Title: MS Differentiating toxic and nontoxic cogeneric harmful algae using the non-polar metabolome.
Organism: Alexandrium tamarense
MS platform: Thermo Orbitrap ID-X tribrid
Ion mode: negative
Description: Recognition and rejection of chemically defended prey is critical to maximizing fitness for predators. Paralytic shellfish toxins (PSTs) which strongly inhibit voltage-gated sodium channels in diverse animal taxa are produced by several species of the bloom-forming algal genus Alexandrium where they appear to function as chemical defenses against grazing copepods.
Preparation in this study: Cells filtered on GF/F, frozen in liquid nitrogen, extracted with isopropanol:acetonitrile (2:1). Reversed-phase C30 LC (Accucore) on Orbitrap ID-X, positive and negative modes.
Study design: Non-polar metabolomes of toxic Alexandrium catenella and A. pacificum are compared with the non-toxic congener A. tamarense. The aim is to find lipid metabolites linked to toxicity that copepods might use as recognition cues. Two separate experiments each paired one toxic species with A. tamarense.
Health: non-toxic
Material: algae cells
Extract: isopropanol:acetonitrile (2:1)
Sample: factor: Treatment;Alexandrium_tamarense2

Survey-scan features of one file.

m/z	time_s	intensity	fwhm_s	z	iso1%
743.531	255	2.0e5	5	1	62
704.628	255	1.7e5	6	-	-
639.584	255	1.7e5	15	-	-
697.554	255	1.6e5	18	-	-
748.513	255	1.6e5	4	-	-
673.449	255	1.5e5	6	-	-
535.474	255	1.1e6	7	1	39
969.524	255	8.2e5	4	1	68
832.616	255	8.1e5	4	1	46
593.515	255	5.6e5	6	-	-
465.432	255	5.3e5	5	1	40
945.577	255	4.6e5	4	1	62
775.682	255	2.8e5	11	1	58
697.460	255	2.8e5	5	1	68
758.579	255	2.1e5	7	1	50
631.457	255	2.0e5	4	-	-
917.544	255	1.9e5	4	-	-
768.535	255	1.5e5	5	-	-
609.582	255	1.5e5	8	-	-
437.023	255	1.5e5	6	-	-
865.530	256	1.1e6	3	1	54
760.513	256	6.9e5	4	1	43
623.536	256	6.4e5	4	1	42
787.514	256	5.1e5	4	-	-
581.542	256	3.8e5	7	-	-
749.630	256	3.5e5	30	-	-
637.541	256	3.1e5	7	-	-
383.353	256	3.0e5	6	-	-
705.604	256	2.7e5	14	-	-
807.672	256	2.5e5	15	-	-
734.639	256	2.2e5	11	-	-
778.665	256	2.0e5	13	-	-
609.510	256	2.0e5	8	-	-
663.557	256	1.8e5	6	-	-
676.596	256	1.6e5	6	-	-
911.520	256	1.6e5	3	-	-
1369.981	256	5.1e5	4	1	119
713.549	256	2.3e5	9	-	-
865.714	256	1.5e5	17	-	-
633.582	257	6.9e5	9	1	43
664.597	257	4.1e5	28	-	-
553.483	257	3.2e5	9	-	-
703.624	257	3.1e5	13	-	-
949.620	257	3.1e5	4	1	62
627.484	257	2.6e5	4	-	-
1287.732	257	2.5e5	5	1	73
805.656	257	2.3e5	12	-	-
789.510	257	1.8e5	3	-	-
1251.943	257	1.8e5	4	-	-
397.369	257	1.7e5	6	-	-
821.467	257	1.7e5	6	1	66
1423.974	257	1.6e5	3	-	-
729.531	257	1.4e5	9	-	-
656.493	258	3.6e5	3	-	-
760.522	258	2.9e5	4	-	-
677.499	258	2.3e5	3	-	-
693.542	258	1.9e5	3	-	-
1397.974	258	1.9e5	4	1	98
624.601	258	1.6e5	12	-	-
1065.636	258	1.5e5	4	1	70
565.556	258	5.5e5	5	1	40
719.619	258	4.1e5	23	1	50
1423.053	258	3.1e5	3	1	107
675.593	258	2.7e5	24	-	-
1121.334	258	2.4e5	3	-	-
662.581	258	1.7e5	12	-	-
933.539	258	1.4e5	2	-	-
467.448	259	6.9e5	9	-	-
830.592	259	4.1e5	6	1	55
1333.000	259	3.5e5	3	1	85
764.686	259	1.5e5	14	-	-
649.552	260	1.2e6	7	1	43
738.496	260	7.6e5	5	1	43
1342.026	260	6.2e5	3	1	80
905.350	260	2.7e5	7	1	59
714.508	260	2.5e5	4	1	42
1260.017	260	2.0e5	8	1	80
690.648	260	1.6e5	12	-	-
952.357	260	1.4e5	6	-	-
823.558	260	2.8e5	4	1	41
197.808	260	2.5e5	4	-	-
1272.016	260	2.2e5	3	1	65
195.811	260	2.1e5	3	-	-
745.635	260	1.8e5	8	-	-
468.451	261	1.9e5	10	-	-
646.505	261	1.2e6	7	1	42
1383.017	261	6.3e5	3	1	99
607.530	261	4.0e5	15	-	-
632.456	261	3.6e5	4	1	37
482.467	261	2.4e5	6	-	-
702.531	261	2.4e5	4	1	62
951.355	261	2.3e5	6	-	-
872.626	261	1.7e5	5	-	-
273.187	261	1.5e5	10	-	-
853.563	262	3.7e5	4	-	-
775.646	262	2.8e5	3	-	-
170.833	262	2.7e5	3	-	-
1241.934	262	2.6e5	6	1	91
717.640	262	1.8e5	40	-	-
483.454	262	1.7e5	3	-	-
865.555	262	1.7e5	4	1	78
709.635	262	1.7e5	19	-	-
172.830	262	1.6e5	3	-	-
521.470	262	1.6e5	11	-	-
675.568	262	8.3e5	4	1	47
549.490	262	7.3e5	11	1	41
691.661	262	3.3e5	15	-	-
689.645	262	3.0e5	8	-	-
1498.006	262	2.2e5	3	1	74
703.515	262	2.0e5	10	-	-
789.698	262	1.4e5	15	-	-
743.532	263	9.7e5	5	1	50
747.476	263	6.5e5	6	-	-
479.448	263	6.1e5	12	-	-
705.531	263	5.5e5	4	-	-
871.482	263	5.2e5	5	1	59
611.452	263	3.1e5	4	1	39
255.233	263	2.9e5	6	-	-
749.473	263	2.5e5	4	1	58
651.531	263	2.1e5	4	-	-
774.495	263	1.7e5	7	1	53
1524.006	263	1.5e5	3	-	-
759.687	263	1.5e5	9	-	-
721.502	264	3.8e5	6	1	56
567.499	264	2.0e5	27	-	-
614.499	264	1.8e5	6	-	-
553.494	264	5.1e5	4	1	37
537.490	264	4.1e5	12	-	-
821.534	264	1.7e5	4	1	71
439.380	264	1.6e5	4	-	-
658.472	265	3.2e5	5	1	34
411.384	265	1.7e5	7	-	-
650.468	265	6.0e5	5	1	31
660.501	265	4.5e5	6	1	52
713.492	265	4.5e5	7	1	54
480.451	265	2.7e5	7	-	-
1068.955	265	2.1e5	5	1	81
1287.035	265	1.8e5	6	-	-
1374.960	265	1.7e5	4	-	-
1118.934	266	4.4e5	4	1	81
1185.994	266	3.3e5	3	-	-
772.522	266	3.3e5	4	-	-
1139.033	266	3.2e5	3	1	57
728.547	266	2.8e5	5	1	33
1355.000	266	2.0e5	3	1	83
367.264	266	1.4e5	8	-	-
1099.664	266	3.6e5	4	1	64
1153.049	266	1.5e5	5	1	82
642.490	266	1.4e5	6	-	-
640.515	267	1.2e6	4	1	47
552.465	267	4.6e5	4	1	37
538.493	267	1.7e5	13	-	-
636.277	267	1.6e5	4	-	-
677.547	267	6.0e5	7	1	56
985.519	267	4.3e5	6	1	63
1186.998	267	3.2e5	4	-	-
689.547	267	2.9e5	4	-	-
1286.032	267	2.2e5	6	-	-
915.545	267	2.2e5	6	1	60
1267.056	267	2.1e5	3	-	-
1141.971	267	1.9e5	4	1	89
803.714	267	1.8e5	12	-	-
834.692	267	1.8e5	4	-	-
746.488	267	1.7e5	6	-	-
714.508	267	1.5e5	4	-	-
1288.039	267	1.4e5	4	-	-
820.712	267	1.4e5	19	-	-
798.537	268	7.5e5	5	1	47
1337.026	269	7.9e5	4	1	77
1213.984	269	2.7e5	3	-	-
653.478	269	2.3e5	5	-	-
439.252	269	6.5e5	4	1	25
1125.680	269	3.9e5	4	1	49
793.514	269	3.3e5	4	-	-
837.529	269	3.2e5	3	1	53
841.521	269	3.0e5	3	-	-
1080.634	269	2.6e5	2	-	-
769.547	269	2.0e5	5	-	-
765.483	269	1.9e5	2	-	-
630.487	269	1.6e5	2	-	-
777.661	270	3.7e5	19	-	-
807.672	270	3.2e5	10	-	-
173.435	270	3.0e5	8	-	-
737.630	270	2.7e5	9	-	-
805.693	270	2.7e5	23	1	62
695.619	270	2.6e5	6	1	34
928.835	270	2.6e5	3	1	69
1103.729	270	2.5e5	4	-	-
835.703	270	2.4e5	14	1	72
803.677	270	2.3e5	7	-	-
779.677	270	2.3e5	15	1	64
849.683	270	2.2e5	4	-	-
744.519	270	2.2e5	5	-	-
689.511	270	2.0e5	7	-	-
623.525	270	1.9e5	8	1	50
595.494	270	1.9e5	7	-	-
891.730	270	1.8e5	25	-	-
807.709	270	1.6e5	8	1	65
766.629	270	1.5e5	3	-	-
893.745	270	1.5e5	7	1	57
703.563	270	1.1e6	4	1	41
651.593	270	8.9e5	9	-	-
735.651	270	7.4e5	12	1	56
733.635	270	4.8e5	12	-	-
691.563	270	4.3e5	3	1	45
791.677	270	3.8e5	15	-	-
692.628	270	3.0e5	19	1	26
505.352	270	3.0e5	3	-	-
833.724	270	2.7e5	10	1	51
821.688	270	2.6e5	9	1	55
793.693	270	2.6e5	6	-	-
821.724	270	2.6e5	10	1	42
833.688	270	2.2e5	18	-	-
863.735	270	2.2e5	8	1	60
779.535	270	2.2e5	2	-	-
947.554	270	2.2e5	7	-	-
764.686	270	1.9e5	9	-	-
785.534	270	1.8e5	4	-	-
806.660	270	1.7e5	4	-	-
610.549	270	1.7e5	5	-	-
731.522	270	1.6e5	7	-	-
907.761	270	1.5e5	8	-	-
723.614	270	1.4e5	10	-	-
609.573	270	1.4e5	7	-	-
705.531	271	1.0e6	4	1	42
158.975	271	8.4e5	6	-	-
586.505	271	7.8e5	4	1	36
647.444	271	5.6e5	3	1	42
530.431	271	3.4e5	4	-	-
510.462	271	3.4e5	21	-	-
761.667	271	2.9e5	29	1	56
751.646	271	2.8e5	12	-	-
721.671	271	2.5e5	10	1	53
793.656	271	2.4e5	10	-	-
849.719	271	2.2e5	7	-	-
850.722	271	2.1e5	2	-	-
775.646	271	2.1e5	7	-	-
581.515	271	1.9e5	14	-	-
765.662	271	1.9e5	9	-	-
875.735	271	1.9e5	6	1	57
863.699	271	1.8e5	30	1	71
947.793	271	1.7e5	7	-	-
632.489	271	1.6e5	6	-	-
725.557	271	1.5e5	3	-	-
481.463	271	9.6e5	8	1	28
649.614	271	7.5e5	7	1	45
749.666	271	4.3e5	8	1	68
739.516	271	3.8e5	3	1	38
524.478	271	3.1e5	9	-	-
707.583	271	2.3e5	6	-	-
633.546	271	2.3e5	5	-	-
835.740	271	2.3e5	5	1	48
819.672	271	2.2e5	11	-	-
819.709	271	2.1e5	10	-	-
889.750	271	2.0e5	10	-	-
933.539	271	1.9e5	3	-	-
763.610	271	1.8e5	9	-	-
905.746	271	1.8e5	7	1	54
847.703	271	1.8e5	28	1	76
847.740	271	1.8e5	7	1	46
723.650	271	1.7e5	10	-	-
877.714	271	1.7e5	10	-	-
921.741	271	1.5e5	9	-	-
903.636	271	1.5e5	4	-	-
817.693	271	1.5e5	45	-	-
817.657	271	1.4e5	7	-	-
704.547	272	7.2e5	4	1	46
829.563	272	3.2e5	4	1	64
631.458	272	3.0e5	5	1	45
689.609	272	2.3e5	6	-	-
748.654	272	1.7e5	19	-	-
468.451	272	1.6e5	3	-	-
831.709	272	1.6e5	9	1	59
707.656	272	1.6e5	11	-	-
702.503	272	1.5e5	5	-	-
861.719	272	1.5e5	10	-	-
1485.102	272	2.3e5	3	1	99
659.598	272	1.9e5	23	-	-
752.649	272	1.6e5	10	-	-
875.553	273	7.8e5	5	1	59
1099.273	273	6.0e5	4	1	94
691.624	273	5.7e5	31	-	-
763.682	273	4.2e5	9	-	-
1297.943	273	3.1e5	4	-	-
940.614	273	3.1e5	6	1	74
1269.950	273	2.7e5	6	1	99
577.556	273	2.7e5	7	-	-
717.578	273	2.3e5	4	-	-
425.364	273	1.7e5	7	-	-
495.479	274	5.4e5	7	1	38
840.582	274	3.2e5	7	1	58
1385.070	274	2.8e5	4	1	95
674.468	274	2.3e5	7	-	-
1323.941	274	2.2e5	4	1	69
792.681	274	2.0e5	40	-	-
639.484	274	1.9e5	7	1	50
841.656	274	1.8e5	7	-	-
555.441	275	6.4e5	6	1	46
675.465	275	6.1e5	7	1	43
788.545	275	4.0e5	5	1	34
551.506	275	3.7e5	10	1	48
953.652	275	2.4e5	4	1	79
1298.945	275	2.2e5	6	1	47
723.651	275	1.8e5	19	-	-
566.478	275	4.2e5	4	1	41
553.449	275	1.5e5	3	-	-
681.542	276	5.2e5	4	1	46
800.590	276	4.6e5	5	1	54
727.516	276	2.2e5	4	1	62
844.595	276	5.0e5	3	1	54
647.598	276	3.6e5	24	1	61
765.483	276	3.4e5	3	-	-
576.499	276	2.9e5	4	1	45
818.555	276	2.4e5	5	1	50
793.514	276	1.6e5	2	-	-
841.530	277	1.0e6	5	1	46
509.459	277	9.9e5	27	-	-
549.490	277	7.9e5	8	1	34
763.514	277	6.5e5	4	1	51
780.599	277	5.8e5	4	1	36
721.635	277	4.4e5	25	-	-
774.574	277	4.0e5	4	1	41
737.667	277	3.1e5	5	1	33
612.476	277	2.4e5	4	1	42
690.493	277	2.2e5	4	1	53
759.331	277	2.1e5	3	-	-
887.520	277	2.1e5	4	-	-
736.483	277	1.8e5	3	1	28
843.559	277	1.7e5	4	-	-
665.609	277	7.2e5	20	1	46
708.561	277	4.4e5	8	1	24
742.563	277	3.7e5	5	1	65
798.610	278	4.6e5	4	1	54
783.521	278	2.2e5	4	1	51
702.503	278	1.5e5	3	-	-
844.571	279	5.9e5	5	1	49
879.578	279	4.2e5	5	1	70
842.555	279	2.7e5	3	-	-
707.558	279	9.9e5	9	-	-
824.553	279	6.9e5	4	1	40
727.496	279	4.5e5	5	1	46
774.529	279	3.3e5	6	-	-
901.567	279	1.7e5	6	1	43
827.528	279	1.4e5	3	-	-
703.496	280	4.8e5	4	1	35
759.521	280	3.7e5	5	1	51
749.492	280	1.7e5	4	1	46
844.675	280	1.6e5	8	-	-
803.528	280	9.1e5	4	1	65
644.493	280	7.8e5	5	1	46
702.508	280	5.1e5	4	1	34
802.531	281	3.1e5	3	-	-
780.509	281	2.0e5	4	1	45
1311.082	281	1.8e5	4	-	-
1135.349	281	1.6e5	4	-	-
734.519	281	1.6e5	4	-	-
689.584	281	1.6e5	6	-	-
743.532	281	1.4e5	6	-	-
1252.045	282	4.2e5	3	1	81
674.517	282	4.6e5	4	1	38
1337.097	282	2.0e5	3	1	88
1312.085	282	1.8e5	4	-	-
1214.025	282	1.7e5	3	1	101
1170.002	282	1.5e5	2	1	76
498.473	283	1.3e6	2	-	-
665.511	283	9.9e5	5	1	43
566.478	283	4.4e5	5	-	-
1074.621	283	2.5e5	7	1	81
173.436	283	2.2e5	4	-	-
754.563	283	2.2e5	6	-	-
1110.965	283	2.0e5	4	1	74
843.672	283	2.0e5	8	-	-
673.521	283	1.4e5	4	-	-
692.547	283	9.2e5	5	1	43
733.574	283	8.6e5	4	1	50
600.452	283	7.8e5	5	1	19
1097.879	283	4.7e5	3	1	73
1123.879	283	2.8e5	3	1	65
704.547	283	2.5e5	5	1	54
793.693	283	2.0e5	18	-	-
1365.058	283	1.8e5	3	1	110
1096.883	283	1.4e5	3	-	-
937.611	284	1.8e5	5	1	54
669.436	285	2.4e5	6	1	37
870.587	285	2.0e5	4	1	47
960.916	285	1.5e5	3	-	-
829.521	285	2.1e5	5	1	50
507.443	285	1.8e5	6	-	-
1173.911	285	1.7e5	3	-	-
646.472	285	1.4e5	5	1	59
487.441	286	9.5e5	5	1	32
514.460	286	2.2e5	6	-	-
564.507	286	2.2e5	9	-	-
924.657	286	7.0e5	4	1	55
611.446	286	7.0e5	6	1	32
1240.021	286	1.5e5	4	1	90
963.626	287	2.9e5	5	1	66
565.456	287	1.8e5	7	-	-
855.537	287	3.5e5	5	1	57
867.545	287	3.3e5	4	1	30
